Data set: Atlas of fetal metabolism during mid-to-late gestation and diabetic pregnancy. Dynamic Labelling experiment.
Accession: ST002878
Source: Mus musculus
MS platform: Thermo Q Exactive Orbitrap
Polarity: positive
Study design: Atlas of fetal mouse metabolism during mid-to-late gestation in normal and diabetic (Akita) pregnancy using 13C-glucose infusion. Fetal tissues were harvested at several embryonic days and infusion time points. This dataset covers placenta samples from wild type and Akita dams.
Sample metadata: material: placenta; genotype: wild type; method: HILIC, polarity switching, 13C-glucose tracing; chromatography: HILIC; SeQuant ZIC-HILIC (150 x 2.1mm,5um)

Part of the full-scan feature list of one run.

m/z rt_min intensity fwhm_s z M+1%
160.0245 4.34 9.6e3 23 - -
405.1983 4.40 5.4e4 23 - -
256.0960 4.40 4.5e4 16 - -
90.0916 4.40 4.4e4 16 - -
387.1519 4.40 1.8e4 20 - -
111.0555 4.40 1.6e4 143 - -
102.0550 4.50 5.8e4 39 - -
130.0860 4.50 5.4e4 13 - -
157.0605 4.50 3.6e4 16 - -
186.1121 5.07 6.4e4 13 - -
275.1592 5.13 5.8e4 20 - -
139.0518 5.13 1.4e4 10 - -
111.0554 5.13 1.3e4 54 - -
123.0804 5.13 1.1e4 54 - -
445.1631 5.13 1.0e4 51 - -
244.0785 5.18 4.2e4 27 - -
212.0834 5.18 3.5e4 13 - -
186.0758 5.18 2.6e4 31 - -
109.0762 5.18 2.1e4 17 - -
174.1121 5.18 1.7e4 17 - -
126.1023 5.18 1.6e4 14 - -
171.0895 5.18 1.4e4 17 - -
222.0967 5.18 1.2e4 21 - -
183.0431 5.18 9.5e3 20 - -
96.0892 5.18 8.9e3 51 - -
126.0549 5.18 7.9e3 40 - -
268.0136 5.18 7.4e3 13 - -
292.1746 5.18 6.3e3 17 - -
206.1024 5.18 5.8e3 13 - -
298.2731 5.18 5.5e3 30 - -
256.1030 5.18 4.9e3 17 - -
204.0863 5.24 5.6e4 34 - -
266.0740 5.24 4.9e4 17 - -
282.0478 5.24 4.3e4 17 - -
202.0423 5.24 2.4e4 21 - -
187.0573 5.24 2.0e4 21 - -
260.0523 5.24 1.8e4 30 - -
180.1015 5.24 1.5e4 27 - -
96.0810 5.24 1.4e4 14 - -
212.1082 5.24 1.4e4 30 - -
168.0686 5.24 1.2e4 51 - -
301.1104 5.24 1.2e4 13 - -
260.0005 5.24 1.1e4 13 - -
117.1388 5.24 1.0e4 13 - -
373.9774 5.24 9.5e3 13 - -
245.1601 5.24 7.6e3 17 - -
500.2949 5.24 7.2e3 13 - -
177.0243 5.24 7.1e3 13 - -
477.1609 5.24 7.1e3 13 - -
163.0750 5.24 7.0e3 44 - -
228.1226 5.24 6.8e3 37 - -
130.0609 5.24 6.7e3 13 - -
423.1815 5.24 5.9e3 17 - -
125.0595 5.24 5.3e3 27 - -
244.0922 5.30 4.2e4 21 - -
786.1620 5.30 3.6e4 21 1 31
233.0417 5.30 2.2e4 17 - -
203.0523 5.30 2.2e4 20 - -
126.0660 5.30 2.1e4 17 - -
283.0317 5.30 1.8e4 17 - -
230.1379 5.30 1.4e4 27 - -
178.0236 5.30 1.1e4 17 - -
289.0400 5.30 9.0e3 17 - -
139.1116 5.30 8.9e3 30 - -
283.1644 5.30 8.6e3 37 - -
111.0442 5.30 8.5e3 24 - -
97.0651 5.30 7.9e3 47 - -
159.1125 5.30 7.9e3 47 - -
80.0500 5.30 7.8e3 17 - -
132.0654 5.30 7.1e3 30 - -
302.1589 5.30 6.9e3 21 - -
220.1172 5.30 6.2e3 14 - -
272.0790 5.30 5.4e3 14 - -
159.0650 5.30 5.3e3 20 - -
140.1068 5.30 5.1e3 30 - -
129.0909 5.30 3.7e3 20 - -
351.1298 5.30 3.2e3 21 - -
276.1949 5.35 5.6e4 61 - -
204.1336 5.35 4.0e4 24 - -
146.1172 5.35 2.5e4 17 - -
245.0761 5.35 2.2e4 17 - -
190.1070 5.35 2.1e4 51 - -
209.0553 5.35 1.6e4 21 - -
205.1002 5.35 1.4e4 34 - -
246.0897 5.35 1.1e4 14 - -
129.0657 5.35 9.3e3 47 - -
141.0907 5.35 9.0e3 47 - -
126.0218 5.35 8.3e3 20 - -
258.1077 5.35 8.0e3 14 - -
154.0860 5.35 7.7e3 47 - -
144.1381 5.35 7.5e3 30 - -
228.0059 5.35 4.9e3 20 - -
234.0892 5.35 4.6e3 17 - -
283.1743 5.35 4.3e3 14 - -
124.1120 5.35 4.0e3 24 - -
117.0910 5.35 3.9e3 30 - -
169.1219 5.35 3.7e3 21 - -
279.1002 5.42 1.5e4 31 - -
122.0963 5.42 1.3e4 51 - -
136.0616 5.42 1.3e4 54 - -
